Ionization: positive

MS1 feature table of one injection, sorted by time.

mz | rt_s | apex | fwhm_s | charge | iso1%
366.127 | 614 | 2.5e1 | 5 | 2 | 36
338.232 | 614 | 2.5e1 | 5 | - | -
111.524 | 614 | 1.9e1 | 13 | - | -
115.967 | 614 | 1.7e1 | 8 | - | -
701.298 | 615 | 3.0e1 | 3 | - | -
135.119 | 615 | 3.6e1 | 11 | - | -
158.003 | 615 | 2.6e1 | 5 | - | -
335.242 | 616 | 3.2e1 | 3 | - | -
184.985 | 617 | 2.0e1 | 6 | - | -
376.285 | 618 | 2.1e1 | 5 | - | -
110.023 | 618 | 2.6e1 | 8 | - | -
186.957 | 619 | 3.4e1 | 8 | - | -
660.304 | 619 | 1.8e1 | 8 | - | -
1032.457 | 620 | 3.8e1 | 6 | 1 | 53
261.215 | 621 | 3.3e1 | 6 | - | -
382.251 | 621 | 3.3e1 | 7 | - | -
516.282 | 622 | 2.1e1 | 7 | - | -
338.212 | 622 | 1.4e1 | 4 | - | -
139.989 | 623 | 2.3e1 | 4 | - | -
115.970 | 623 | 2.1e1 | 4 | - | -
415.186 | 623 | 2.0e1 | 3 | - | -
376.287 | 623 | 1.8e1 | 5 | - | -
390.300 | 624 | 6.0e1 | 6 | - | -
100.514 | 624 | 3.4e1 | 17 | - | -
425.270 | 624 | 1.9e1 | 9 | - | -
130.014 | 625 | 1.7e1 | 3 | - | -
659.321 | 626 | 6.2e1 | 13 | 1 | 38
498.289 | 626 | 2.4e1 | 4 | - | -
128.956 | 626 | 3.9e1 | 25 | - | -
115.966 | 627 | 1.9e1 | 4 | - | -
154.984 | 627 | 1.6e1 | 5 | - | -
156.980 | 628 | 1.5e1 | 4 | - | -
130.010 | 628 | 1.4e1 | 5 | - | -
573.206 | 629 | 1.4e1 | 4 | - | -
404.323 | 629 | 5.5e1 | 4 | - | -
704.270 | 629 | 4.3e1 | 6 | - | -
677.333 | 629 | 3.8e1 | 14 | - | -
696.354 | 629 | 3.8e1 | 6 | - | -
715.276 | 629 | 2.5e1 | 6 | - | -
286.111 | 629 | 1.7e1 | 8 | - | -
391.300 | 629 | 1.6e1 | 3 | - | -
285.118 | 629 | 1.5e1 | 6 | - | -
497.283 | 630 | 6.6e1 | 21 | - | -
705.281 | 630 | 5.9e1 | 4 | 2 | 72
368.129 | 630 | 4.6e1 | 20 | - | -
1375.636 | 630 | 2.0e1 | 7 | - | -
702.279 | 630 | 3.8e1 | 5 | - | -
366.130 | 630 | 3.2e1 | 14 | - | -
243.208 | 630 | 3.2e1 | 5 | - | -
309.195 | 630 | 1.9e1 | 4 | - | -
367.129 | 631 | 7.3e1 | 19 | 2 | 40
336.250 | 631 | 3.4e1 | 4 | - | -
702.295 | 631 | 3.6e1 | 9 | - | -
516.284 | 631 | 2.5e1 | 5 | - | -
673.252 | 632 | 2.3e1 | 6 | - | -
1032.446 | 632 | 1.4e1 | 4 | - | -
659.327 | 632 | 5.6e1 | 3 | - | -
130.968 | 632 | 3.3e1 | 14 | - | -
571.212 | 632 | 2.0e1 | 6 | - | -
733.234 | 633 | 2.7e1 | 7 | - | -
115.970 | 634 | 2.1e1 | 11 | - | -
368.623 | 634 | 1.5e1 | 3 | - | -
705.282 | 634 | 3.6e1 | 5 | - | -
352.308 | 635 | 1.5e1 | 3 | - | -
130.015 | 635 | 1.4e1 | 3 | - | -
458.231 | 636 | 1.5e1 | 5 | - | -
497.276 | 636 | 5.3e1 | 3 | - | -
113.969 | 636 | 4.4e1 | 11 | - | -
141.960 | 636 | 3.7e1 | 9 | - | -
158.004 | 637 | 3.0e1 | 11 | - | -
110.022 | 637 | 2.5e1 | 32 | - | -
275.195 | 637 | 2.1e1 | 13 | - | -
706.788 | 637 | 1.5e1 | 4 | - | -
128.955 | 637 | 2.7e1 | 10 | - | -
673.254 | 637 | 2.7e1 | 4 | - | -
677.317 | 638 | 2.7e1 | 6 | - | -
617.207 | 638 | 2.3e1 | 9 | - | -
696.347 | 638 | 3.2e1 | 6 | - | -
367.627 | 638 | 2.7e1 | 3 | - | -
492.250 | 639 | 4.7e1 | 7 | - | -
143.964 | 639 | 2.0e1 | 5 | - | -
659.320 | 640 | 4.3e1 | 4 | 1 | 54
715.277 | 641 | 2.6e1 | 4 | - | -
367.634 | 641 | 3.1e1 | 5 | - | -
540.271 | 641 | 2.5e1 | 5 | - | -
516.287 | 641 | 2.0e1 | 7 | - | -
515.289 | 642 | 6.1e1 | 16 | 1 | 28
243.211 | 642 | 2.6e1 | 2 | - | -
286.107 | 642 | 2.4e1 | 7 | - | -
633.230 | 642 | 2.1e1 | 5 | - | -
1375.602 | 642 | 1.7e1 | 4 | - | -
678.308 | 642 | 1.6e1 | 6 | - | -
779.230 | 642 | 1.5e1 | 4 | - | -
705.286 | 642 | 6.8e1 | 4 | 1 | 61
673.259 | 642 | 2.9e1 | 3 | 1 | 39
571.198 | 642 | 2.3e1 | 6 | - | -
139.992 | 642 | 2.3e1 | 11 | - | -
593.200 | 642 | 1.8e1 | 6 | - | -
1043.921 | 642 | 1.7e1 | 2 | - | -
143.962 | 642 | 1.6e1 | 5 | - | -
